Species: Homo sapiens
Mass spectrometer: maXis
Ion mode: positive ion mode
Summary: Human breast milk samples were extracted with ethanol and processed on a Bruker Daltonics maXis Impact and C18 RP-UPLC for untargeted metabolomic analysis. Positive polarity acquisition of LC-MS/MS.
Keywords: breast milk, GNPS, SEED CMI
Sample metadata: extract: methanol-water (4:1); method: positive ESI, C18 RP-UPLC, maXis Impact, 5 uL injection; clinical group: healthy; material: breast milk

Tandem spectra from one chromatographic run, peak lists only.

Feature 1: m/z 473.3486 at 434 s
strong (>30%): 167.025 217.126 223.049 285.173 303.184 322.223 359.212
medium (5-30%): 149.013 267.162 377.220

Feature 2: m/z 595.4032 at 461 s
strong (>30%): 317.178 335.189
medium (5-30%): 301.201 318.181 336.192
weak (<5%): 337.203 353.201

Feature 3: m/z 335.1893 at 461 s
strong (>30%): 189.006 317.177 335.192
medium (5-30%): 131.000 149.010 167.000 169.014 174.991 318.183 333.150

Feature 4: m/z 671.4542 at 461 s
strong (>30%): 317.179 335.190 337.203
medium (5-30%): 318.182 319.193 336.192 338.206 355.213 393.229 394.231

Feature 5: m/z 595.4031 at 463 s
strong (>30%): 317.179 335.189
medium (5-30%): 318.182 336.191 337.194
weak (<5%): 301.200 319.159 319.182 353.195

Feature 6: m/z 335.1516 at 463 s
strong (>30%): 317.179
medium (5-30%): 155.000 156.958 157.017 165.009 170.995 174.991 189.005 318.183 333.156

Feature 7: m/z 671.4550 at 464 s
strong (>30%): 317.177 335.188 337.203
medium (5-30%): 184.071 318.189 319.192 336.193 338.208 355.216 393.225

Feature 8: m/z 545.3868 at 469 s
strong (>30%): 317.177 335.189
medium (5-30%): 114.952 184.078 318.182 334.256 336.190 353.214 414.042 485.116

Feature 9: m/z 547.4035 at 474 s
strong (>30%): 311.190 329.200
medium (5-30%): 293.180 312.192 330.203
weak (<5%): 167.145 294.194 313.220 331.218 545.373

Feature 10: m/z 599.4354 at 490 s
strong (>30%): 337.204
medium (5-30%): 319.195 320.196 338.208 355.213
weak (<5%): 321.226 339.233 356.217 360.213

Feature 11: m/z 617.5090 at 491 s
strong (>30%): 335.166 337.168 540.008 617.511
medium (5-30%): 189.003 333.147 336.166 338.173 339.162 339.289

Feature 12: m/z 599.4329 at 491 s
strong (>30%): 337.205
medium (5-30%): 319.192 320.198 338.209 355.218
weak (<5%): 321.223 339.210 356.212

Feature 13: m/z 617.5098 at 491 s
strong (>30%): 335.165 337.168 540.011 617.511
medium (5-30%): 189.006 334.172 338.172 339.164 353.182 477.987

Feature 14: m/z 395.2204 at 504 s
strong (>30%): 158.996 170.995 173.009 174.989 176.984 181.052 189.005 190.999
medium (5-30%): 185.012 203.019

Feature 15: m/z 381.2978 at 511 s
strong (>30%): 140.986 149.008 153.021 170.994 174.991 176.986 185.010 189.004 199.026 203.021

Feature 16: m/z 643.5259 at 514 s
strong (>30%): 643.527
medium (5-30%): 171.017 184.075 241.151 290.208 339.285 417.272 561.367 641.432 641.945

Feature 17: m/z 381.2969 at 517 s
strong (>30%): 157.013 170.996 174.991 185.009 189.004 191.003 199.027
medium (5-30%): 131.000 149.009 161.013

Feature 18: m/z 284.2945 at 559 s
strong (>30%): 284.293
medium (5-30%): 95.087 103.055 115.967 133.973 152.141 194.876 230.878 251.909 266.284

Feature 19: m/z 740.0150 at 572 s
strong (>30%): 601.518
medium (5-30%): 306.280 602.521 603.532
weak (<5%): 121.101 184.072 263.235 265.255 337.274 339.294

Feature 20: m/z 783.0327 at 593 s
strong (>30%): 184.072
medium (5-30%): 115.078 117.091 261.170 359.198 417.253 533.328 649.417 650.412 765.495

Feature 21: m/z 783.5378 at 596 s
strong (>30%): 184.074
medium (5-30%): 99.080 100.085 185.075 300.068 358.069 359.202 475.275 649.411 707.456

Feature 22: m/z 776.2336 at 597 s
strong (>30%): 223.062 299.061 355.070 356.070 359.028 371.101 429.090
medium (5-30%): 225.043 341.023 357.068

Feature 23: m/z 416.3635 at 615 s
strong (>30%): 151.075 191.107
medium (5-30%): 123.083 150.069 152.084 416.367
weak (<5%): 153.091 163.074 177.093 205.121

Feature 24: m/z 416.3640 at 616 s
strong (>30%): 151.075 191.108 416.363
medium (5-30%): 122.072 150.067 152.079 177.091
weak (<5%): 135.076 147.086 205.126
